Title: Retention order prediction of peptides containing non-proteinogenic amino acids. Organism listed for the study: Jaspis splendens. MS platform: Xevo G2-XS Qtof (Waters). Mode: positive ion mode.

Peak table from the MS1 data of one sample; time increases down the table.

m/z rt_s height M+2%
90.510 537 5.0e2 -
102.088 537 2.9e2 -
111.028 537 2.9e2 -
100.509 538 3.8e2 -
112.025 538 4.0e2 -
85.074 540 3.0e2 -
102.091 540 5.8e2 -
112.018 540 4.0e2 -
182.959 541 3.1e2 -
111.017 541 5.6e2 -
112.021 541 2.6e2 -
91.506 541 2.8e2 -
99.514 542 6.6e2 -
182.963 542 2.9e2 -
99.522 542 2.7e2 -
111.027 543 4.1e2 -
112.017 543 3.3e2 -
85.076 544 4.0e2 -
99.519 544 3.7e2 -
101.070 544 3.8e2 -
91.503 544 2.9e2 -
90.504 545 4.5e2 -
100.513 545 4.4e2 -
112.025 546 3.4e2 -
112.017 546 3.6e2 -
100.508 546 2.9e2 -
112.016 548 3.8e2 -
268.141 549 5.5e2 -
99.516 549 4.5e2 -
91.508 549 2.9e2 -
85.081 549 3.1e2 -
91.504 549 2.9e2 -
111.027 550 4.6e2 -
139.987 550 3.3e2 -
91.508 550 2.8e2 -
182.962 550 3.2e2 -
112.023 551 3.0e2 -
112.017 551 5.1e2 -
281.116 551 3.7e2 -
100.509 551 3.4e2 -
361.073 552 5.1e2 -
100.512 552 3.4e2 -
112.019 552 3.7e2 -
143.960 552 3.8e2 -
182.965 553 4.0e2 -
100.511 553 3.0e2 -
268.143 553 3.8e2 -
324.063 553 2.7e2 -
239.103 553 4.4e2 -
226.097 553 2.9e2 -
85.078 553 2.7e2 -
265.125 554 3.4e2 -
182.958 554 3.5e2 -
100.510 555 4.8e2 -
90.503 555 3.1e2 -
90.514 555 3.0e2 -
102.097 555 2.8e2 -
268.148 555 5.0e2 -
226.097 555 3.2e2 -
361.076 555 4.8e2 -
116.108 555 3.0e2 -
112.018 555 4.3e2 -
85.077 556 3.9e2 -
268.112 556 2.8e2 -
281.117 556 4.7e2 -
85.081 556 3.1e2 -
139.989 556 3.2e2 -
240.078 556 2.7e2 -
91.504 556 2.6e2 -
100.510 557 3.3e2 -
139.982 557 2.8e2 -
182.963 557 4.2e2 -
111.028 557 4.5e2 -
102.091 558 2.9e2 -
91.510 558 5.1e2 -
281.116 558 4.2e2 -
112.015 558 3.4e2 -
100.509 558 2.7e2 -
90.513 559 3.6e2 -
112.024 559 4.2e2 -
268.141 559 3.8e2 -
116.110 559 2.8e2 -
112.016 559 3.3e2 -
99.519 559 2.7e2 -
139.985 559 2.8e2 -
361.077 560 3.7e2 -
441.365 560 2.8e2 -
116.106 560 2.7e2 -
100.511 560 4.6e2 -
139.989 560 3.6e2 -
361.067 560 3.2e2 -
282.121 560 2.6e2 -
90.510 560 6.5e2 -
266.129 561 6.6e2 -
182.963 561 3.3e2 -
91.505 562 3.4e2 -
441.374 562 3.3e2 -
443.389 563 3.3e2 -
255.226 563 2.9e2 -
267.129 563 2.9e2 -
115.964 563 3.0e2 -
407.369 564 6.2e2 -
89.505 564 2.9e2 -
381.313 564 2.8e2 -
112.019 564 5.5e2 -
100.516 564 3.8e2 -
605.449 565 2.7e2 -
182.961 565 3.7e2 -
441.372 565 3.6e2 -
85.076 565 4.6e2 -
99.514 566 6.0e2 -
100.509 566 3.0e2 -
139.985 566 2.7e2 -
381.313 566 4.3e2 -
90.506 566 6.1e2 -
139.994 566 2.7e2 -
403.699 566 5.0e2 -
112.019 566 4.8e2 -
112.016 566 5.2e2 -
432.719 567 3.6e2 -
90.509 567 5.6e2 -
767.475 567 5.0e2 -
441.365 567 2.9e2 -
785.531 567 4.4e2 -
100.512 567 3.1e2 -
424.235 567 2.6e2 -
404.702 567 6.1e2 -
111.028 567 3.8e2 -
91.504 567 3.3e2 -
787.465 567 4.1e2 -
413.200 567 2.9e2 -
869.421 567 2.8e2 -
341.290 567 3.0e2 -
189.162 567 2.8e2 -
412.214 567 2.7e2 -
427.383 567 2.7e2 -
423.357 567 2.7e2 -
409.376 568 3.7e2 -
751.479 568 4.6e2 -
765.471 568 4.2e2 -
427.390 568 3.4e2 -
796.454 568 3.2e2 -
399.041 568 4.8e2 -
100.508 568 3.6e2 -
441.367 568 3.5e2 -
397.040 568 2.8e2 -
796.967 568 2.6e2 -
109.103 568 5.2e2 -
1210.869 568 3.7e2 -
423.718 568 3.4e2 -
382.321 568 4.3e2 -
138.971 568 3.1e2 -
341.281 568 4.9e2 -
885.754 568 3.3e2 -
1179.675 569 3.3e2 -
1178.714 569 5.9e2 -
1179.700 569 5.3e2 -
423.727 569 4.5e2 -
1181.216 569 2.7e2 -
751.497 569 4.9e2 -
432.725 569 3.7e2 -
787.458 569 6.1e2 -
163.063 569 4.8e2 -
432.728 569 5.5e2 -
99.510 569 3.9e2 -
145.048 569 6.0e2 -
1047.828 569 4.4e2 -
149.130 569 3.7e2 -
412.704 569 2.8e2 -
1209.867 569 5.0e2 -
777.443 569 2.7e2 -
1562.440 570 3.6e2 -
723.435 570 3.6e2 -
787.953 570 3.4e2 -
1563.958 570 2.8e2 -
382.316 570 4.9e2 -
205.192 570 3.4e2 -
1070.223 570 2.8e2 -
405.199 570 4.3e2 -
285.253 570 3.4e2 -
90.516 570 2.9e2 -
589.436 570 3.5e2 -
789.471 570 3.2e2 -
271.245 570 3.0e2 -
1151.234 570 4.1e2 -
283.244 570 3.0e2 -
1790.483 570 2.9e2 -
99.515 570 4.1e2 -
731.470 570 3.5e2 -
1297.463 570 3.4e2 -
777.448 570 3.4e2 -
218.194 570 3.0e2 -
147.123 570 3.1e2 -
85.079 570 2.6e2 -
1178.698 570 5.8e2 -
382.310 570 4.6e2 -
1554.316 570 2.7e2 -
785.518 571 5.4e2 -
1534.655 571 4.8e2 -
1211.886 571 4.1e2 -
851.555 571 2.9e2 -
589.447 571 3.5e2 -
1535.486 571 3.2e2 -
1535.684 571 3.1e2 -
326.113 571 2.6e2 -
1047.802 571 5.5e2 -
191.174 571 4.0e2 -
543.362 571 3.0e2 -
561.385 571 2.9e2 -
123.117 571 3.6e2 -
109.105 571 3.4e2 -
1790.159 571 3.2e2 -
1049.840 571 2.8e2 -
1211.861 571 2.7e2 -
1809.143 571 2.7e2 -
397.041 571 2.7e2 -
1151.257 571 4.3e2 -
189.169 571 3.5e2 -
369.316 571 5.8e2 -
1091.621 571 4.6e2 -
85.027 571 3.9e2 -
1151.734 571 3.7e2 -
1092.576 571 3.3e2 -
375.179 571 3.3e2 -
423.708 571 2.8e2 -
787.435 571 3.8e2 -
218.194 571 3.5e2 -
182.962 571 3.5e2 -
399.042 571 5.9e2 -
145.051 571 5.8e2 -
1180.699 571 5.2e2 -
149.129 571 2.9e2 -
412.209 571 5.0e2 -
1554.292 571 3.5e2 -
1150.744 571 3.3e2 -
204.185 571 3.2e2 -
911.534 572 3.9e2 -
766.469 572 3.4e2 -
102.090 572 3.1e2 -
85.030 572 2.9e2 -
787.943 572 2.7e2 -
1563.448 572 5.1e2 -
569.420 572 4.7e2 -
326.120 572 4.0e2 -
786.484 572 3.7e2 -
869.407 572 3.5e2 -
163.058 572 6.3e2 -
145.046 572 5.8e2 -
777.945 572 3.9e2 -
989.198 572 3.3e2 -
752.495 572 2.6e2 -
432.718 572 4.7e2 -
412.711 572 3.3e2 -
191.169 572 3.2e2 -
787.954 572 5.0e2 -
382.324 572 4.9e2 -
1371.918 572 3.8e2 -
1070.216 572 3.7e2 -
1093.631 572 2.8e2 -
341.281 572 5.2e2 -
1150.732 572 4.7e2 -
886.773 572 4.7e2 -
1092.593 572 4.0e2 -
1298.456 572 3.1e2 -
218.198 572 2.7e2 -
1554.312 572 2.6e2 -
163.148 572 3.8e2 -
796.455 572 6.0e2 -
1211.871 572 5.0e2 -
1552.976 573 3.3e2 -
441.372 573 3.2e2 -
205.192 573 2.7e2 -
1534.490 573 6.0e2 -
1562.455 573 5.9e2 -
123.119 573 4.2e2 -
433.225 573 3.1e2 -
1808.785 573 3.0e2 -
423.712 573 2.8e2 -
649.216 573 4.8e2 -
433.730 573 4.4e2 -
886.765 573 4.0e2 -
382.312 573 2.7e2 -
1789.826 573 4.1e2 -
607.445 573 4.1e2 -
570.424 573 3.3e2 -
424.716 573 3.1e2 -
1211.898 573 4.5e2 -
1179.667 573 3.7e2 -
1553.930 573 3.7e2 -
1553.614 573 3.0e2 -
397.052 573 2.8e2 -
1536.984 573 2.7e2 -
723.430 573 2.6e2 -
109.100 573 6.6e2 -
189.161 573 6.4e2 -
271.236 573 5.5e2 -
85.075 573 4.3e2 -
1297.795 573 3.7e2 -
1790.178 573 4.5e2 -
787.961 573 3.7e2 -
1554.287 573 3.7e2 -
123.115 573 3.7e2 -
989.196 573 3.4e2 -
778.447 573 3.4e2 -
163.146 573 3.0e2 -
1180.699 574 6.5e2 -
1562.966 574 4.7e2 -
1298.822 574 3.0e2 -
341.292 574 3.3e2 -
786.938 574 5.8e2 -
1790.495 574 5.6e2 -
1535.684 574 4.9e2 -
99.519 574 4.5e2 -
112.019 574 4.4e2 -
1552.968 574 4.0e2 -
100.512 574 2.6e2 -
589.435 574 5.6e2 -
404.698 574 5.0e2 -
423.717 574 4.6e2 -
1553.635 574 4.5e2 -
777.440 574 3.4e2 -
116.106 574 3.1e2 -
649.220 574 5.8e2 -
1152.227 574 3.5e2 -
607.447 574 3.4e2 -
731.462 574 2.8e2 -
778.460 574 2.7e2 -
1151.728 574 5.3e2 -
1563.955 574 4.6e2 -
382.314 574 3.5e2 -
218.194 574 3.3e2 -
1553.297 574 4.5e2 -
123.115 574 3.7e2 -
257.228 574 3.5e2 -
412.222 574 3.2e2 -
412.709 574 2.6e2 -
432.723 574 6.2e2 -
1092.622 574 4.4e2 -
85.028 574 4.2e2 -
205.198 574 4.0e2 -
163.150 574 3.0e2 -
1070.712 575 5.5e2 -
182.962 575 4.2e2 -
989.184 575 3.8e2 -
931.567 575 3.6e2 -
100.510 575 3.2e2 -
1534.497 575 6.0e2 -
90.512 575 5.0e2 -
218.205 575 3.1e2 -
289.090 575 2.7e2 -
1553.968 575 5.1e2 -
796.954 575 5.2e2 -
1537.016 575 2.6e2 -
931.548 575 2.6e2 -
1091.605 575 6.1e2 -
886.769 575 5.5e2 -
1298.129 575 5.4e2 -
102.097 575 3.2e2 -
871.432 575 2.7e2 -
341.285 575 5.6e2 -
382.315 575 5.1e2 -
149.129 575 4.0e2 -
789.461 575 2.9e2 -
1297.145 575 2.9e2 -
1791.152 575 5.2e2 -
796.943 575 4.3e2 -
161.130 575 3.0e2 -
1553.313 575 2.8e2 -
1562.945 575 5.4e2 -
285.257 575 3.3e2 -
163.146 575 3.0e2 -
1298.822 575 2.9e2 -
1790.491 575 5.9e2 -
732.477 575 2.6e2 -
109.105 576 6.6e2 -
326.115 576 5.6e2 -
1211.870 576 4.4e2 -
777.448 576 3.7e2 -
1070.724 576 5.1e2 -
1297.470 576 4.8e2 -
99.521 576 3.4e2 -
1789.813 576 3.2e2 -
1536.991 576 2.9e2 -
785.519 576 6.6e2 -
163.066 576 6.0e2 -
1070.203 576 4.8e2 -
649.229 576 3.9e2 -
1181.207 576 3.5e2 -
1152.238 576 3.0e2 -
1554.651 576 3.0e2 -
531.363 576 2.9e2 -
786.511 576 2.7e2 -
299.273 576 2.7e2 -
405.203 576 5.3e2 -
989.698 576 2.7e2 -
1562.963 576 5.4e2 -
1553.624 576 5.4e2 -
778.441 576 3.5e2 -
1552.642 576 2.9e2 -
1554.274 576 2.7e2 -
